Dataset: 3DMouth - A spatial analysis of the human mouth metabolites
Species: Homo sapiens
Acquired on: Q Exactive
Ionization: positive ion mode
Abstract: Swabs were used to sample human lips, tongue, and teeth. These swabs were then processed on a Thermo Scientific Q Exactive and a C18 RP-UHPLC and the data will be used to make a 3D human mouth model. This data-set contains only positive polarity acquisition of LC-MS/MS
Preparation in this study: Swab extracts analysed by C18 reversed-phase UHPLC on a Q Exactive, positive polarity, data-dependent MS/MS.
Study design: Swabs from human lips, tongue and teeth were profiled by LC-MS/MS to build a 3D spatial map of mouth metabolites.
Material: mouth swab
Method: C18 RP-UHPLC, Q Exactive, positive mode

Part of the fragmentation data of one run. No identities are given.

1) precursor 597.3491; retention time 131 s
m/z & Int. \\
114.0915 & 0.37 \\
158.1174 & 1.00 \\
159.1209 & 0.10 \\
175.0500 & 0.03 \\
193.0605 & 0.05 \\
193.0969 & 0.04 \\
219.0762 & 0.29 \\
220.0795 & 0.04 \\
237.0867 & 0.19 \\
245.1855 & 0.08 \\
277.1177 & 0.08 \\
353.1701 & 0.21 \\
354.1737 & 0.04 \\
597.3489 & 0.33 \\

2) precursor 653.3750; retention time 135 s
m/z & Int. \\
114.0916 & 0.39 \\
115.0948 & 0.02 \\
155.0699 & 0.07 \\
158.1175 & 1.00 \\
159.1210 & 0.08 \\
173.0811 & 0.05 \\
175.0865 & 0.29 \\
176.0895 & 0.03 \\
193.0974 & 0.05 \\
217.1067 & 0.02 \\
219.1126 & 0.03 \\
303.1342 & 0.03 \\
409.1958 & 0.05 \\
653.3746 & 0.32 \\

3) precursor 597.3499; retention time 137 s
m/z & Int. \\
102.0917 & 0.06 \\
114.0916 & 0.37 \\
158.1175 & 1.00 \\
159.1213 & 0.10 \\
193.0607 & 0.05 \\
193.0968 & 0.05 \\
219.0762 & 0.30 \\
220.0802 & 0.04 \\
237.0867 & 0.23 \\
245.1857 & 0.10 \\
277.1176 & 0.07 \\
353.1703 & 0.24 \\
354.1727 & 0.05 \\
597.3489 & 0.36 \\

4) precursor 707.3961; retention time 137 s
m/z & Int. \\
101.0599 & 0.02 \\
111.0443 & 0.06 \\
114.0916 & 0.39 \\
115.0948 & 0.02 \\
129.0544 & 0.03 \\
155.0702 & 0.18 \\
158.1175 & 1.00 \\
159.1210 & 0.09 \\
173.0808 & 0.12 \\
185.0806 & 0.03 \\
217.1067 & 0.03 \\
229.1064 & 0.04 \\
425.1796 & 0.05 \\
707.3958 & 0.34 \\

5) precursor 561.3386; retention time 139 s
m/z & Int. \\
101.0601 & 0.14 \\
111.0443 & 0.02 \\
114.0916 & 0.40 \\
115.0949 & 0.03 \\
155.0702 & 0.35 \\
156.0734 & 0.04 \\
158.1175 & 1.00 \\
159.1210 & 0.09 \\
273.1329 & 0.02 \\
317.1592 & 0.17 \\
318.1631 & 0.02 \\
561.3380 & 0.32 \\

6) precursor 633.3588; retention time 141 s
m/z & Int. \\
111.0443 & 0.04 \\
114.0916 & 0.39 \\
115.0948 & 0.03 \\
155.0701 & 0.27 \\
156.0733 & 0.03 \\
158.1175 & 1.00 \\
159.1209 & 0.08 \\
173.0808 & 0.10 \\
217.1073 & 0.04 \\
261.1336 & 0.02 \\
345.1556 & 0.02 \\
389.1798 & 0.14 \\
390.1816 & 0.03 \\
633.3584 & 0.42 \\

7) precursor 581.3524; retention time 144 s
m/z & Int. \\
114.0915 & 0.35 \\
158.1175 & 1.00 \\
159.1211 & 0.09 \\
193.0606 & 0.16 \\
193.0970 & 0.08 \\
219.0761 & 0.06 \\
237.0867 & 0.63 \\
238.0899 & 0.09 \\
245.1858 & 0.10 \\
301.0588 & 0.16 \\
319.0697 & 0.07 \\
319.1652 & 0.09 \\
337.1752 & 0.08 \\
581.3540 & 0.35 \\

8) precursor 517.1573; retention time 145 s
m/z & Int. \\
159.0327 & 0.01 \\
163.0279 & 0.02 \\
185.0120 & 0.01 \\
191.0224 & 0.01 \\
203.0227 & 0.02 \\
229.0380 & 0.03 \\
247.0483 & 0.01 \\
255.0533 & 0.01 \\
273.0640 & 0.03 \\
301.0591 & 1.00 \\
302.0624 & 0.14 \\
303.0623 & 0.01 \\
319.0696 & 0.37 \\
320.0731 & 0.05 \\

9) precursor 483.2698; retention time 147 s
m/z & Int. \\
83.0860 & 0.20 \\
84.0893 & 0.01 \\
101.0963 & 0.01 \\
121.0761 & 0.02 \\
123.0917 & 0.02 \\
149.0709 & 0.12 \\
150.0745 & 0.01 \\
167.0814 & 1.00 \\
168.0850 & 0.10 \\
179.0815 & 0.01 \\
193.0970 & 0.03 \\
249.1594 & 0.13 \\
250.1626 & 0.02 \\
267.1699 & 0.02 \\

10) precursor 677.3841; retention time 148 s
m/z & Int. \\
83.0496 & 0.01 \\
111.0442 & 0.04 \\
114.0915 & 0.40 \\
115.0948 & 0.02 \\
155.0701 & 0.32 \\
156.0735 & 0.03 \\
158.1174 & 1.00 \\
159.1209 & 0.09 \\
173.0807 & 0.08 \\
217.1068 & 0.05 \\
389.1800 & 0.02 \\
433.2064 & 0.09 \\
434.2092 & 0.02 \\
677.3844 & 0.30 \\

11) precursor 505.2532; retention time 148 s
m/z & Int. \\
114.0916 & 0.04 \\
123.0919 & 0.02 \\
145.0735 & 0.03 \\
155.0701 & 0.02 \\
158.1175 & 0.08 \\
189.0637 & 0.01 \\
239.0887 & 1.00 \\
240.0921 & 0.12 \\
261.1337 & 0.01 \\
289.1218 & 0.01 \\
289.1517 & 0.23 \\
290.1552 & 0.05 \\
291.0300 & 0.02 \\
309.0404 & 0.05 \\

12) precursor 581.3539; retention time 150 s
m/z & Int. \\
114.0915 & 0.38 \\
158.1175 & 1.00 \\
159.1210 & 0.09 \\
175.0500 & 0.04 \\
193.0607 & 0.12 \\
193.0969 & 0.07 \\
219.0763 & 0.05 \\
237.0867 & 0.62 \\
238.0900 & 0.09 \\
245.1855 & 0.11 \\
319.1648 & 0.13 \\
320.1687 & 0.03 \\
337.1751 & 0.11 \\
581.3541 & 0.38 \\

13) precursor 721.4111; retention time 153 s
m/z & Int. \\
83.0496 & 0.01 \\
111.0442 & 0.04 \\
114.0915 & 0.40 \\
115.0949 & 0.03 \\
155.0701 & 0.30 \\
156.0735 & 0.02 \\
158.1174 & 1.00 \\
159.1209 & 0.08 \\
173.0807 & 0.08 \\
217.1068 & 0.05 \\
261.1326 & 0.02 \\
389.1801 & 0.03 \\
477.2325 & 0.04 \\
721.4106 & 0.24 \\

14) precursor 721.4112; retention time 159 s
m/z & Int. \\
111.0443 & 0.04 \\
114.0916 & 0.40 \\
115.0949 & 0.02 \\
155.0702 & 0.28 \\
156.0736 & 0.02 \\
158.1175 & 1.00 \\
159.1210 & 0.09 \\
173.0807 & 0.08 \\
217.1069 & 0.06 \\
261.1330 & 0.02 \\
389.1800 & 0.03 \\
477.2324 & 0.04 \\
478.2361 & 0.01 \\
721.4108 & 0.32 \\

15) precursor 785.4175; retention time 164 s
m/z & Int. \\
111.0442 & 0.03 \\
114.0916 & 0.41 \\
115.0950 & 0.03 \\
155.0702 & 0.14 \\
158.1176 & 1.00 \\
159.1211 & 0.09 \\
173.0811 & 0.07 \\
217.1069 & 0.04 \\
219.0763 & 0.19 \\
261.1333 & 0.03 \\
263.1020 & 0.03 \\
325.1389 & 0.07 \\
541.2380 & 0.03 \\
785.4172 & 0.24 \\

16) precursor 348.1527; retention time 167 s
m/z & Int. \\
114.0916 & 0.05 \\
157.0835 & 0.03 \\
158.1175 & 0.02 \\
173.0806 & 0.03 \\
175.0450 & 0.05 \\
188.0793 & 0.21 \\
189.0833 & 0.02 \\
214.0587 & 0.03 \\
217.1069 & 0.05 \\
232.0690 & 0.42 \\
233.0723 & 0.05 \\
331.1261 & 0.03 \\
333.1547 & 0.03 \\
348.1529 & 1.00 \\

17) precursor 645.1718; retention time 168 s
m/z & Int. \\
114.0915 & 0.06 \\
119.0016 & 0.07 \\
145.0168 & 0.06 \\
155.0702 & 0.05 \\
158.1174 & 0.16 \\
163.0276 & 0.59 \\
181.0381 & 0.18 \\
191.0225 & 0.95 \\
192.0259 & 0.05 \\
209.0330 & 0.18 \\
365.0651 & 1.00 \\
366.0684 & 0.18 \\
383.0756 & 0.21 \\
384.0781 & 0.04 \\

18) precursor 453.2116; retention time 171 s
m/z & Int. \\
114.0915 & 0.10 \\
145.0734 & 0.03 \\
158.1174 & 0.08 \\
219.0761 & 0.02 \\
239.0885 & 0.03 \\
287.1360 & 0.06 \\
293.1369 & 0.08 \\
294.1397 & 0.02 \\
305.1527 & 0.02 \\
319.1161 & 0.03 \\
331.1256 & 0.06 \\
337.1265 & 0.27 \\
338.1300 & 0.06 \\
453.2109 & 1.00 \\

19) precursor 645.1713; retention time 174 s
m/z & Int. \\
114.0929 & 0.07 \\
119.0032 & 0.06 \\
145.0190 & 0.06 \\
155.0716 & 0.03 \\
158.1177 & 0.12 \\
163.0276 & 0.56 \\
181.0382 & 0.18 \\
191.0225 & 0.79 \\
192.0286 & 0.06 \\
209.0333 & 0.16 \\
333.1788 & 0.05 \\
365.0652 & 1.00 \\
366.0681 & 0.18 \\
383.0763 & 0.23 \\

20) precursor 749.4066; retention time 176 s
m/z & Int. \\
83.0494 & 0.02 \\
111.0440 & 0.04 \\
114.0916 & 0.43 \\
115.0949 & 0.03 \\
155.0701 & 0.32 \\
156.0736 & 0.02 \\
158.1175 & 1.00 \\
159.1210 & 0.09 \\
173.0812 & 0.02 \\
289.1277 & 0.03 \\
505.2282 & 0.08 \\
506.2310 & 0.03 \\
749.4065 & 0.31 \\

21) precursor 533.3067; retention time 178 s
m/z & Int. \\
87.0446 & 0.04 \\
89.0602 & 0.63 \\
103.0757 & 0.95 \\
104.0789 & 0.06 \\
133.0859 & 0.49 \\
147.1015 & 0.38 \\
149.0710 & 0.12 \\
175.0859 & 0.06 \\
177.1120 & 0.14 \\
193.0970 & 1.00 \\
194.1006 & 0.12 \\
385.2427 & 0.16 \\
386.2460 & 0.04 \\
533.3057 & 0.28 \\

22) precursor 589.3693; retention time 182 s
m/z & Int. \\
101.0600 & 0.04 \\
103.0757 & 0.02 \\
111.0442 & 0.02 \\
114.0915 & 0.42 \\
115.0948 & 0.02 \\
129.0910 & 0.14 \\
155.0701 & 0.38 \\
156.0734 & 0.03 \\
158.1174 & 1.00 \\
159.1209 & 0.08 \\
301.1641 & 0.01 \\
345.1902 & 0.14 \\
346.1945 & 0.03 \\
589.3690 & 0.30 \\

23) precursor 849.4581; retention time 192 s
m/z & Int. \\
111.0443 & 0.05 \\
114.0915 & 0.39 \\
115.0948 & 0.03 \\
155.0701 & 0.27 \\
156.0738 & 0.02 \\
158.1174 & 1.00 \\
159.1209 & 0.08 \\
173.0807 & 0.13 \\
217.1068 & 0.08 \\
337.1257 & 0.02 \\
436.2314 & 0.02 \\
437.2149 & 0.04 \\
605.2794 & 0.04 \\
849.4576 & 0.29 \\

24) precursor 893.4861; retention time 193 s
m/z & Int. \\
83.0497 & 0.02 \\
84.0813 & 0.01 \\
111.0443 & 0.05 \\
114.0915 & 0.40 \\
115.0949 & 0.02 \\
155.0701 & 0.31 \\
156.0731 & 0.02 \\
158.1174 & 1.00 \\
159.1209 & 0.09 \\
173.0807 & 0.08 \\
217.1068 & 0.07 \\
261.1326 & 0.01 \\
649.3080 & 0.03 \\
893.4843 & 0.23 \\

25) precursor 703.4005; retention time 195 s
m/z & Int. \\
83.0497 & 0.02 \\
111.0441 & 0.02 \\
114.0915 & 0.41 \\
115.0948 & 0.02 \\
127.0755 & 0.02 \\
155.0701 & 0.29 \\
156.0736 & 0.03 \\
158.1174 & 1.00 \\
159.1209 & 0.08 \\
173.0808 & 0.03 \\
217.1064 & 0.01 \\
459.2218 & 0.07 \\
460.2241 & 0.02 \\
703.3995 & 0.31 \\

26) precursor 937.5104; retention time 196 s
m/z & Int. \\
83.0496 & 0.02 \\
111.0442 & 0.05 \\
114.0915 & 0.40 \\
115.0949 & 0.02 \\
127.0753 & 0.01 \\
155.0701 & 0.31 \\
156.0735 & 0.02 \\
158.1173 & 1.00 \\
159.1208 & 0.08 \\
173.0806 & 0.08 \\
217.1067 & 0.06 \\
261.1327 & 0.02 \\
693.3326 & 0.02 \\
937.5099 & 0.21 \\

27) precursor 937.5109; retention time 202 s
m/z & Int. \\
111.0444 & 0.05 \\
114.0916 & 0.42 \\
115.0948 & 0.02 \\
155.0702 & 0.33 \\
156.0738 & 0.03 \\
158.1175 & 1.00 \\
159.1211 & 0.08 \\
173.0807 & 0.08 \\
217.1068 & 0.05 \\
251.0800 & 0.07 \\
273.0642 & 0.03 \\
361.1166 & 0.05 \\
489.1636 & 0.17 \\
937.5104 & 0.21 \\

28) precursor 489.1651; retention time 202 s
m/z & Int. \\
103.0757 & 0.06 \\
114.0916 & 0.06 \\
155.0700 & 0.05 \\
158.1175 & 0.07 \\
163.0276 & 0.25 \\
181.0381 & 0.07 \\
251.0798 & 1.00 \\
252.0831 & 0.10 \\
255.0536 & 0.07 \\
273.0641 & 0.36 \\
291.0748 & 0.10 \\
361.1165 & 0.36 \\
362.1201 & 0.07 \\
489.1643 & 0.92 \\

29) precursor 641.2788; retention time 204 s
m/z & Int. \\
114.0926 & 0.01 \\
158.1198 & 0.01 \\
293.1413 & 0.01 \\
333.0681 & 0.01 \\
337.1335 & 0.01 \\
345.1507 & 0.03 \\
407.1768 & 0.01 \\
493.2146 & 0.05 \\
494.2276 & 0.01 \\
519.1231 & 0.01 \\
519.1945 & 0.21 \\
520.1985 & 0.06 \\
641.2784 & 1.00 \\

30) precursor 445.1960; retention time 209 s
m/z & Int. \\
87.0809 & 0.23 \\
89.0601 & 0.65 \\
90.0634 & 0.05 \\
103.0756 & 1.00 \\
104.0789 & 0.10 \\
117.0912 & 0.08 \\
123.0917 & 0.27 \\
131.1066 & 0.37 \\
132.1099 & 0.06 \\
133.0858 & 0.13 \\
147.1014 & 0.34 \\
148.1047 & 0.05 \\
149.0708 & 0.11 \\
175.1327 & 0.14 \\

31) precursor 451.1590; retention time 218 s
m/z & Int. \\
111.0442 & 0.02 \\
114.0915 & 0.30 \\
155.0701 & 0.12 \\
173.0807 & 0.06 \\
177.1272 & 0.03 \\
217.1068 & 0.05 \\
219.0761 & 0.09 \\
229.1542 & 0.03 \\
249.1482 & 0.02 \\
261.1326 & 0.02 \\
405.2743 & 0.02 \\
407.1682 & 0.02 \\
433.2062 & 0.03 \\
451.1584 & 1.00 \\

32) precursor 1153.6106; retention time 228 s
m/z & Int. \\
83.0497 & 0.02 \\
84.0813 & 0.02 \\
111.0443 & 0.05 \\
114.0916 & 0.41 \\
115.0949 & 0.02 \\
129.0547 & 0.02 \\
155.0702 & 0.33 \\
156.0737 & 0.03 \\
158.1175 & 1.00 \\
159.1209 & 0.08 \\
173.0807 & 0.08 \\
217.1069 & 0.05 \\
261.1333 & 0.02 \\
1153.6107 & 0.09 \\

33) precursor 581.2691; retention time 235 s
m/z & Int. \\
111.0443 & 0.21 \\
149.0709 & 0.14 \\
155.0701 & 1.00 \\
156.0736 & 0.10 \\
173.0809 & 0.24 \\
193.0970 & 0.22 \\
213.1016 & 0.12 \\
217.1069 & 0.17 \\
231.1125 & 0.19 \\
259.1075 & 0.74 \\
260.1107 & 0.14 \\
303.1336 & 0.16 \\
475.2063 & 0.11 \\
581.2661 & 0.24 \\

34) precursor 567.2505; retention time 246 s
m/z & Int. \\
83.0497 & 0.11 \\
101.0600 & 0.11 \\
111.0443 & 0.53 \\
129.0547 & 0.28 \\
149.0709 & 0.21 \\
155.0701 & 0.57 \\
173.0807 & 0.57 \\
185.0807 & 0.24 \\
217.1068 & 0.41 \\
229.1067 & 0.11 \\
401.1802 & 1.00 \\
402.1835 & 0.26 \\
549.2439 & 0.10 \\
567.2522 & 0.20 \\

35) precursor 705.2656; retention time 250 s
m/z & Int. \\
103.0756 & 0.11 \\
155.0701 & 0.10 \\
158.1174 & 0.15 \\
163.0276 & 0.22 \\
251.0798 & 1.00 \\
252.0832 & 0.10 \\
273.0641 & 0.57 \\
274.0677 & 0.07 \\
291.0746 & 0.20 \\
317.0901 & 0.07 \\
361.1165 & 0.48 \\
362.1201 & 0.08 \\
489.1637 & 0.09 \\
705.2635 & 0.94 \\

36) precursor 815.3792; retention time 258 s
m/z & Int. \\
111.0442 & 0.20 \\
149.0709 & 0.23 \\
155.0701 & 1.00 \\
156.0757 & 0.09 \\
173.0808 & 0.53 \\
193.0970 & 0.29 \\
213.1021 & 0.14 \\
217.1068 & 0.55 \\
259.1073 & 0.34 \\
261.1333 & 0.10 \\
365.1703 & 0.24 \\
389.1797 & 0.11 \\
433.2063 & 0.26 \\
581.2699 & 0.09 \\

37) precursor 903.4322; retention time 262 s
m/z & Int. \\
111.0443 & 0.17 \\
149.0708 & 0.20 \\
155.0701 & 1.00 \\
156.0735 & 0.09 \\
173.0807 & 0.31 \\
193.0970 & 0.24 \\
213.1020 & 0.12 \\
217.1068 & 0.41 \\
259.1074 & 0.29 \\
261.1331 & 0.11 \\
365.1702 & 0.18 \\
433.2063 & 0.22 \\
581.2701 & 0.07 \\
649.3057 & 0.12 \\

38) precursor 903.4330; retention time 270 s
m/z & Int. \\
111.0442 & 0.18 \\
149.0708 & 0.17 \\
155.0700 & 1.00 \\
156.0734 & 0.08 \\
173.0807 & 0.31 \\
193.0970 & 0.22 \\
213.1019 & 0.08 \\
217.1068 & 0.39 \\
231.1124 & 0.07 \\
259.1073 & 0.34 \\
261.1329 & 0.11 \\
365.1701 & 0.20 \\
433.2062 & 0.21 \\
649.3057 & 0.09 \\

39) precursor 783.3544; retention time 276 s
m/z & Int. \\
111.0443 & 0.50 \\
129.0546 & 0.23 \\
149.0708 & 0.23 \\
155.0701 & 1.00 \\
173.0807 & 0.63 \\
185.0806 & 0.18 \\
217.1068 & 0.52 \\
259.1073 & 0.25 \\
273.0967 & 0.18 \\
401.1801 & 0.37 \\
433.2065 & 0.16 \\
617.2795 & 0.42 \\
618.2832 & 0.17 \\
783.3527 & 0.25 \\

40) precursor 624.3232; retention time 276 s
m/z & Int. \\
103.0757 & 0.18 \\
111.0443 & 0.11 \\
113.0599 & 1.00 \\
114.0632 & 0.07 \\
155.0701 & 0.77 \\
156.0735 & 0.07 \\
173.0807 & 0.22 \\
175.0965 & 0.09 \\
217.1068 & 0.30 \\
225.0426 & 0.15 \\
261.1331 & 0.12 \\
329.1588 & 0.12 \\
433.2064 & 0.34 \\
434.2099 & 0.09 \\

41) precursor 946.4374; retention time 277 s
m/z & Int. \\
111.0442 & 0.22 \\
128.0706 & 0.23 \\
149.0709 & 0.26 \\
155.0701 & 1.00 \\
173.0807 & 0.27 \\
192.0766 & 0.16 \\
193.1001 & 0.17 \\
217.1067 & 0.41 \\
219.0762 & 0.22 \\
255.1336 & 0.16 \\
259.1075 & 0.18 \\
365.1700 & 0.16 \\
408.1763 & 0.20 \\
433.2064 & 0.18 \\

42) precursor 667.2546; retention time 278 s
m/z & Int. \\
89.0602 & 0.01 \\
103.0756 & 0.04 \\
111.0443 & 0.02 \\
155.0701 & 0.11 \\
173.0808 & 0.05 \\
200.2370 & 0.02 \\
217.1068 & 0.06 \\
219.0761 & 0.04 \\
225.0425 & 0.05 \\
389.1802 & 0.02 \\
433.2054 & 0.02 \\
493.2151 & 0.02 \\
519.1939 & 0.02 \\
667.2579 & 1.00 \\

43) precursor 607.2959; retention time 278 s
m/z & Int. \\
89.0602 & 0.06 \\
111.0443 & 0.15 \\
113.0599 & 1.00 \\
114.0633 & 0.07 \\
149.0709 & 0.07 \\
155.0701 & 0.89 \\
156.0736 & 0.08 \\
173.0808 & 0.21 \\
217.1068 & 0.25 \\
219.0763 & 0.11 \\
233.0918 & 0.07 \\
261.1330 & 0.09 \\
329.1589 & 0.08 \\
433.2065 & 0.25 \\

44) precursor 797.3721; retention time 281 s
m/z & Int. \\
83.0496 & 0.07 \\
111.0443 & 0.18 \\
149.0708 & 0.07 \\
155.0701 & 1.00 \\
156.0735 & 0.13 \\
173.0807 & 0.30 \\
174.0840 & 0.06 \\
193.0971 & 0.15 \\
217.1069 & 0.26 \\
231.1126 & 0.09 \\
259.1074 & 0.38 \\
303.1335 & 0.10 \\
433.2065 & 0.09 \\
797.3693 & 0.15 \\

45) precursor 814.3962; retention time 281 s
m/z & Int. \\
111.0443 & 0.20 \\
155.0702 & 1.00 \\
156.0735 & 0.14 \\
173.0808 & 0.34 \\
193.0971 & 0.14 \\
217.1069 & 0.30 \\
231.1126 & 0.10 \\
259.1075 & 0.40 \\
303.1334 & 0.09 \\
365.1703 & 0.07 \\
433.2068 & 0.12 \\
475.2077 & 0.08 \\
797.3688 & 0.33 \\
798.3729 & 0.18 \\

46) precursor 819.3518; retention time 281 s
m/z & Int. \\
83.0498 & 0.02 \\
111.0443 & 0.05 \\
129.0562 & 0.01 \\
155.0701 & 0.19 \\
156.0755 & 0.01 \\
173.0807 & 0.08 \\
217.1068 & 0.06 \\
219.0759 & 0.02 \\
261.1372 & 0.01 \\
345.1591 & 0.01 \\
389.1812 & 0.02 \\
433.2064 & 0.02 \\
775.3773 & 0.01 \\
819.3513 & 1.00 \\

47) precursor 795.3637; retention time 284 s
m/z & Int. \\
83.0496 & 0.05 \\
103.0757 & 0.05 \\
111.0443 & 0.19 \\
129.0547 & 0.07 \\
155.0702 & 1.00 \\
156.0735 & 0.08 \\
173.0808 & 0.56 \\
217.1069 & 0.44 \\
218.1102 & 0.05 \\
259.1074 & 0.09 \\
389.1802 & 0.16 \\
433.2065 & 0.23 \\
434.2100 & 0.06 \\
649.3053 & 0.07 \\

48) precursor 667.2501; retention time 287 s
m/z & Int. \\
89.0602 & 0.04 \\
103.0757 & 0.10 \\
111.0442 & 0.09 \\
129.0546 & 0.04 \\
155.0701 & 0.52 \\
173.0808 & 0.24 \\
217.1068 & 0.23 \\
219.0761 & 0.20 \\
261.1330 & 0.08 \\
281.1123 & 0.03 \\
389.1800 & 0.09 \\
433.2061 & 0.08 \\
435.1751 & 0.04 \\
667.2581 & 1.00 \\

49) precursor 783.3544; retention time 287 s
m/z & Int. \\
111.0443 & 0.49 \\
129.0547 & 0.25 \\
149.0709 & 0.20 \\
155.0701 & 1.00 \\
173.0808 & 0.59 \\
185.0807 & 0.22 \\
193.0971 & 0.27 \\
217.1068 & 0.46 \\
229.1069 & 0.11 \\
259.1074 & 0.43 \\
365.1701 & 0.28 \\
401.1802 & 0.48 \\
617.2794 & 0.21 \\
783.3539 & 0.14 \\

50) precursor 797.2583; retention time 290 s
m/z & Int. \\
87.0445 & 0.06 \\
155.0701 & 0.16 \\
163.0276 & 0.08 \\
217.1069 & 0.05 \\
251.0799 & 0.78 \\
252.0831 & 0.07 \\
273.0642 & 0.20 \\
291.0747 & 0.05 \\
317.0902 & 0.07 \\
361.1166 & 1.00 \\
362.1200 & 0.17 \\
471.1534 & 0.25 \\
472.1575 & 0.07 \\
577.2162 & 0.05 \\

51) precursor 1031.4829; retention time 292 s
m/z & Int. \\
111.0443 & 0.17 \\
149.0708 & 0.13 \\
155.0701 & 1.00 \\
173.0807 & 0.37 \\
193.0971 & 0.18 \\
213.1020 & 0.11 \\
217.1068 & 0.35 \\
219.0762 & 0.12 \\
259.1073 & 0.30 \\
289.0365 & 0.09 \\
365.1699 & 0.18 \\
377.0884 & 0.11 \\
384.1185 & 0.57 \\
433.2066 & 0.17 \\

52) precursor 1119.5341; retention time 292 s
m/z & Int. \\
83.0496 & 0.07 \\
111.0442 & 0.16 \\
149.0708 & 0.12 \\
155.0701 & 1.00 \\
156.0735 & 0.08 \\
173.0807 & 0.28 \\
193.0970 & 0.19 \\
213.1019 & 0.10 \\
217.1068 & 0.31 \\
259.1073 & 0.26 \\
261.1330 & 0.08 \\
365.1704 & 0.13 \\
433.2067 & 0.16 \\
649.3059 & 0.07 \\

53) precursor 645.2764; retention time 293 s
m/z & Int. \\
111.0443 & 0.06 \\
149.0708 & 0.05 \\
155.0700 & 0.38 \\
173.0807 & 0.06 \\
193.0975 & 0.04 \\
217.1068 & 0.07 \\
219.0760 & 0.06 \\
251.0798 & 0.10 \\
273.0638 & 0.07 \\
322.1169 & 0.11 \\
344.1298 & 1.00 \\
345.1390 & 0.05 \\
361.1163 & 0.04 \\
365.1707 & 0.04 \\

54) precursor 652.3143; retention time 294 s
m/z & Int. \\
83.0496 & 0.09 \\
111.0442 & 0.20 \\
112.0475 & 0.07 \\
127.0753 & 0.05 \\
155.0700 & 1.00 \\
156.0734 & 0.48 \\
157.0749 & 0.21 \\
173.0806 & 0.22 \\
174.0839 & 0.11 \\
175.0860 & 0.06 \\
217.1067 & 0.23 \\
218.1101 & 0.15 \\
219.1120 & 0.10 \\
652.3140 & 0.12 \\

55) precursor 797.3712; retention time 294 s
m/z & Int. \\
111.0442 & 0.22 \\
149.0708 & 0.09 \\
155.0701 & 1.00 \\
173.0807 & 0.24 \\
193.0970 & 0.18 \\
213.1019 & 0.09 \\
217.1068 & 0.23 \\
231.1124 & 0.19 \\
259.1073 & 0.61 \\
260.1106 & 0.11 \\
303.1334 & 0.17 \\
365.1700 & 0.10 \\
475.2060 & 0.09 \\
797.3691 & 0.15 \\

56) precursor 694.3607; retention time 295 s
m/z & Int. \\
83.0497 & 0.05 \\
111.0443 & 0.15 \\
127.0753 & 0.03 \\
155.0701 & 1.00 \\
156.0735 & 0.09 \\
173.0807 & 0.28 \\
217.1068 & 0.35 \\
261.1327 & 0.05 \\
389.1804 & 0.05 \\
433.2071 & 0.04 \\
605.2809 & 0.05 \\
649.3058 & 0.55 \\
650.3102 & 0.07 \\
694.3565 & 0.09 \\

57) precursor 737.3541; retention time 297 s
m/z & Int. \\
83.0496 & 0.06 \\
89.0601 & 0.06 \\
111.0442 & 0.14 \\
127.0753 & 0.05 \\
129.0546 & 0.06 \\
155.0700 & 1.00 \\
156.0734 & 0.09 \\
173.0807 & 0.30 \\
217.1067 & 0.29 \\
261.1327 & 0.06 \\
389.1798 & 0.05 \\
433.2065 & 0.06 \\
671.2868 & 0.04 \\
737.3587 & 0.05 \\

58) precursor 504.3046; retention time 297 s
m/z & Int. \\
95.0163 & 0.03 \\
103.0756 & 1.00 \\
104.0789 & 0.06 \\
115.0754 & 0.04 \\
147.0470 & 0.06 \\
147.1014 & 0.25 \\
159.1014 & 0.04 \\
167.0553 & 0.03 \\
181.0708 & 0.06 \\
191.0731 & 0.05 \\
207.0864 & 0.12 \\
208.0873 & 0.02 \\
251.1124 & 0.08 \\
263.1126 & 0.03 \\

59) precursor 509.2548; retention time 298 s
m/z & Int. \\
155.0700 & 0.01 \\
257.1354 & 0.01 \\
301.1614 & 0.03 \\
509.2569 & 1.00 \\

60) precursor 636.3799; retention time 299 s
m/z & Int. \\
89.0601 & 0.04 \\
95.0163 & 0.04 \\
103.0756 & 1.00 \\
104.0789 & 0.05 \\
115.0755 & 0.04 \\
117.0911 & 0.03 \\
147.0470 & 0.14 \\
147.1014 & 0.28 \\
159.1014 & 0.04 \\
181.0708 & 0.03 \\
191.0730 & 0.06 \\
207.0865 & 0.06 \\
235.0991 & 0.03 \\
251.1126 & 0.05 \\
